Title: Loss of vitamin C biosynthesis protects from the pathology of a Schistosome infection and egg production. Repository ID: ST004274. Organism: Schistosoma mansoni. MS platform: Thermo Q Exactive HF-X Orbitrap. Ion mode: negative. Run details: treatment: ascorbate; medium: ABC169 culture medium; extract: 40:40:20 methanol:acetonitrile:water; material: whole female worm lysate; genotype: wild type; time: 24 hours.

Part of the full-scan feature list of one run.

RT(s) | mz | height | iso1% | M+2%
67 | 285.271 | 2.0e7 | - | -
67 | 511.473 | 1.9e7 | 30 | -
67 | 325.311 | 1.1e7 | 28 | -
67 | 327.233 | 9.0e6 | - | -
67 | 385.179 | 5.1e6 | - | -
67 | 308.268 | 3.7e6 | - | -
67 | 337.311 | 3.6e6 | - | -
67 | 249.153 | 3.5e6 | - | -
67 | 473.282 | 3.5e6 | - | -
67 | 332.268 | 3.2e6 | - | -
67 | 139.040 | 3.1e6 | - | -
67 | 280.236 | 3.1e6 | - | -
68 | 255.233 | 4.3e9 | 17 | 1
68 | 211.134 | 1.2e8 | 12 | -
68 | 241.217 | 9.8e7 | 16 | -
68 | 265.148 | 9.3e7 | 12 | 4
68 | 293.180 | 8.3e7 | 19 | 5
68 | 297.153 | 6.3e7 | 13 | 4
68 | 239.202 | 3.9e7 | - | -
68 | 297.244 | 2.6e7 | 26 | -
68 | 223.029 | 2.0e7 | - | -
68 | 239.129 | 2.0e7 | 17 | -
68 | 195.139 | 1.9e7 | 12 | -
68 | 282.252 | 1.8e7 | - | -
68 | 167.144 | 1.7e7 | 14 | -
68 | 335.190 | 1.5e7 | 19 | 22
68 | 307.159 | 9.6e6 | - | -
68 | 321.211 | 9.6e6 | 29 | -
68 | 363.221 | 8.1e6 | - | -
68 | 309.175 | 7.3e6 | - | -
68 | 273.127 | 6.2e6 | 45 | -
68 | 279.164 | 6.1e6 | - | -
68 | 270.252 | 5.7e6 | - | -
68 | 128.035 | 5.5e6 | - | -
68 | 277.145 | 5.4e6 | - | -
68 | 313.079 | 5.2e6 | - | -
68 | 256.230 | 5.0e6 | - | -
68 | 223.134 | 5.0e6 | - | -
68 | 236.097 | 5.0e6 | - | -
68 | 355.168 | 4.5e6 | - | -
68 | 301.218 | 3.7e6 | - | -
69 | 311.169 | 1.7e8 | 16 | 4
69 | 227.202 | 1.7e8 | 12 | 1
69 | 325.184 | 1.5e8 | 18 | 4
69 | 339.200 | 1.2e8 | 20 | 5
69 | 269.212 | 5.4e7 | 17 | -
69 | 239.060 | 2.2e7 | 7 | 14
69 | 253.218 | 2.1e7 | 16 | 21
69 | 221.155 | 2.1e7 | 15 | -
69 | 283.255 | 1.1e7 | - | -
69 | 225.186 | 1.1e7 | 16 | -
69 | 249.150 | 1.0e7 | - | -
69 | 447.134 | 9.2e6 | 20 | -
69 | 229.181 | 5.6e6 | - | -
69 | 319.228 | 4.7e6 | - | -
69 | 367.285 | 4.4e6 | - | -
69 | 225.435 | 4.4e6 | - | -
69 | 353.201 | 4.4e6 | - | -
69 | 256.229 | 4.3e6 | - | -
69 | 283.228 | 4.3e6 | - | -
69 | 337.206 | 4.0e6 | - | -
69 | 421.155 | 3.9e6 | - | -
69 | 315.254 | 3.6e6 | - | -
69 | 391.252 | 3.5e6 | - | -
69 | 183.013 | 3.5e6 | - | -
69 | 224.028 | 3.2e6 | - | -
69 | 353.343 | 3.2e6 | - | -
69 | 323.190 | 2.8e6 | - | -
69 | 267.197 | 2.8e6 | - | -
70 | 299.259 | 2.0e7 | 19 | -
70 | 255.197 | 1.4e7 | 14 | -
70 | 465.304 | 8.8e6 | 28 | -
70 | 283.351 | 6.9e6 | - | -
70 | 367.358 | 4.8e6 | 26 | -
70 | 295.228 | 4.6e6 | - | -
70 | 313.239 | 4.6e6 | - | -
70 | 722.513 | 3.9e6 | - | -
70 | 397.307 | 3.6e6 | - | -
70 | 351.221 | 2.9e6 | - | -
71 | 197.155 | 4.7e7 | 19 | -
71 | 213.186 | 4.6e7 | 13 | -
71 | 207.139 | 9.9e6 | - | -
71 | 269.139 | 9.9e6 | - | -
71 | 233.155 | 9.8e6 | 16 | -
71 | 236.105 | 7.9e6 | - | -
71 | 94.981 | 7.9e6 | - | -
71 | 137.940 | 6.7e6 | - | -
71 | 283.274 | 6.6e6 | - | -
71 | 857.519 | 4.2e6 | - | -
71 | 255.247 | 4.0e6 | - | -
71 | 253.181 | 3.4e6 | - | -
72 | 199.170 | 1.6e8 | 11 | -
72 | 165.041 | 2.2e7 | - | -
72 | 135.945 | 1.5e7 | - | -
72 | 211.170 | 7.4e6 | - | -
72 | 283.192 | 6.5e6 | - | -
72 | 255.245 | 5.9e6 | - | -
72 | 99.009 | 5.4e6 | - | -
72 | 286.130 | 4.6e6 | - | -
72 | 220.147 | 3.4e6 | - | -
